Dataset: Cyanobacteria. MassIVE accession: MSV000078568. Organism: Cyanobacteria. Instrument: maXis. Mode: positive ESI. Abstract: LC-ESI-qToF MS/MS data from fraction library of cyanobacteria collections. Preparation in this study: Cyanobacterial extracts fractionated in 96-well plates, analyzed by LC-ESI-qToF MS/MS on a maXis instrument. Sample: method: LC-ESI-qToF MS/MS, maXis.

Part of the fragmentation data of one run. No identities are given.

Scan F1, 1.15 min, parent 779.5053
226.949:71 371.159:100 409.165:42 494.557:70 522.598:54 523.612:65 523.835:44 575.123:43 584.107:41 643.097:55

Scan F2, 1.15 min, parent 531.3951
226.949:65 239.100:55 331.221:40 411.303:50 453.160:66 464.237:100 465.248:55 504.266:62 529.169:40 529.378:54

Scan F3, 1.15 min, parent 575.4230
371.159:100 372.165:31 439.146:23 440.154:23 489.350:20 507.132:33 510.159:20 515.220:20 572.465:23 573.391:30

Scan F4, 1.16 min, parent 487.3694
209.196:44 223.998:44 283.916:45 346.200:49 355.205:47 379.188:46 388.288:63 443.164:45 484.204:47 485.398:100

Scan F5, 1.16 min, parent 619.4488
111.114:44 272.171:45 371.160:52 405.412:60 459.442:100 477.231:50 536.235:85 595.107:58 602.481:44 616.470:57

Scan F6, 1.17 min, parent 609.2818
475.204:44 476.217:43 477.220:48 531.234:93 532.244:68 550.257:100 551.255:51 559.228:62 591.259:63 592.264:54

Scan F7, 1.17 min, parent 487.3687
154.065:81 165.090:82 195.161:82 202.152:91 216.921:91 251.184:77 359.819:100 377.179:79 422.766:77 485.346:93

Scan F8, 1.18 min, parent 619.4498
244.164:61 453.159:54 459.442:100 476.219:74 503.251:54 536.240:58 549.460:61 550.254:68 616.422:72 617.422:76

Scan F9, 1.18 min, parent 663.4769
112.033:82 291.189:88 297.197:98 425.220:86 430.903:86 447.272:100 621.273:94 661.387:82 661.461:92 661.541:82

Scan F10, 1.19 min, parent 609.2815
485.236:5 515.244:5 531.241:7 549.247:5 550.256:7 559.228:6 560.238:4 591.259:5 607.255:4 609.273:100

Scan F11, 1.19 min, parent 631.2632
226.949:15 362.926:21 430.913:27 537.222:26 538.233:18 572.235:11 581.210:16 613.243:15 629.231:12 631.254:100

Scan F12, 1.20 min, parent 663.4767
164.930:8 263.198:9 378.899:8 379.915:11 449.204:8 570.691:10 617.254:9 661.264:10 661.403:12 663.468:100

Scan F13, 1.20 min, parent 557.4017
220.093:4 339.066:5 364.297:5 493.341:6 495.360:5 525.368:12 526.360:6 527.379:9 528.378:7 557.395:100

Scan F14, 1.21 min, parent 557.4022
226.949:26 362.929:17 444.311:18 493.168:18 495.359:53 496.359:24 525.364:100 527.383:33 528.384:38 554.375:19

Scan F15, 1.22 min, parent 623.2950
475.248:39 476.220:56 503.243:38 521.254:46 549.247:51 550.263:65 552.260:80 605.283:38 620.442:100 621.445:71

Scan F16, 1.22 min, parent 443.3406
186.023:6 226.951:9 227.108:6 238.905:8 321.867:7 376.864:7 377.053:7 385.179:22 401.164:6 443.335:100

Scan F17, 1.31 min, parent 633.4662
158.964:42 226.953:76 362.926:90 363.931:22 430.912:40 498.902:23 533.264:21 631.255:100 631.407:22 631.447:26

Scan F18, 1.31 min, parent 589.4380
219.108:30 371.163:45 385.175:100 386.177:37 423.255:33 450.320:28 453.163:76 509.318:37 521.157:54 587.552:51

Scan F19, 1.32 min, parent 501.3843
90.975:18 158.963:43 226.951:100 227.951:17 362.924:34 378.950:20 388.992:18 478.683:19 498.306:22 499.773:18

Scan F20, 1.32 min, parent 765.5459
156.138:5 226.951:8 430.911:7 494.567:7 522.593:11 523.599:8 524.597:6 584.272:5 633.430:5 765.534:100

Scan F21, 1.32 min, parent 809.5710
222.111:7 226.950:24 240.025:7 362.921:7 469.306:7 494.549:8 523.608:13 806.522:7 807.518:10 809.561:100

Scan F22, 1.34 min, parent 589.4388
226.947:1 254.863:1 331.921:1 341.320:1 385.176:2 453.165:1 523.157:1 547.845:1 587.422:2 589.430:100

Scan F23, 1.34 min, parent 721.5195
226.947:4 242.926:4 385.175:4 430.919:4 448.882:5 589.146:5 657.115:4 657.488:8 718.844:5 721.509:100

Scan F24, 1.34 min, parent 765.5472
158.966:59 226.949:45 294.941:28 358.968:28 522.603:100 523.597:32 524.595:28 631.457:35 689.092:33 762.579:30

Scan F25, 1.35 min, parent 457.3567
156.130:4 185.885:4 226.944:4 320.896:3 381.301:4 384.097:3 387.153:3 389.840:3 455.499:3 457.350:100

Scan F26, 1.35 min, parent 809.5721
200.949:19 226.951:46 231.208:17 362.927:30 495.576:22 551.156:24 673.476:18 742.948:16 807.405:27 807.533:100

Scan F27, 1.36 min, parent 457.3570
136.937:67 158.960:81 242.913:85 261.138:90 307.095:90 381.297:100 387.184:88 415.200:71 425.097:85 455.267:77

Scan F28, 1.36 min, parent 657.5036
201.951:41 226.947:46 289.910:53 316.893:34 431.924:41 487.214:34 521.150:39 562.365:34 579.384:34 655.415:100

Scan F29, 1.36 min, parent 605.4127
282.309:60 430.923:74 488.238:58 521.254:100 533.251:96 535.270:96 536.265:60 591.264:62 602.535:88 603.426:59

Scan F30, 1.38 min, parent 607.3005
200.903:21 227.000:30 461.328:21 476.324:18 477.377:19 533.364:44 535.385:43 536.384:18 550.377:31 605.534:100
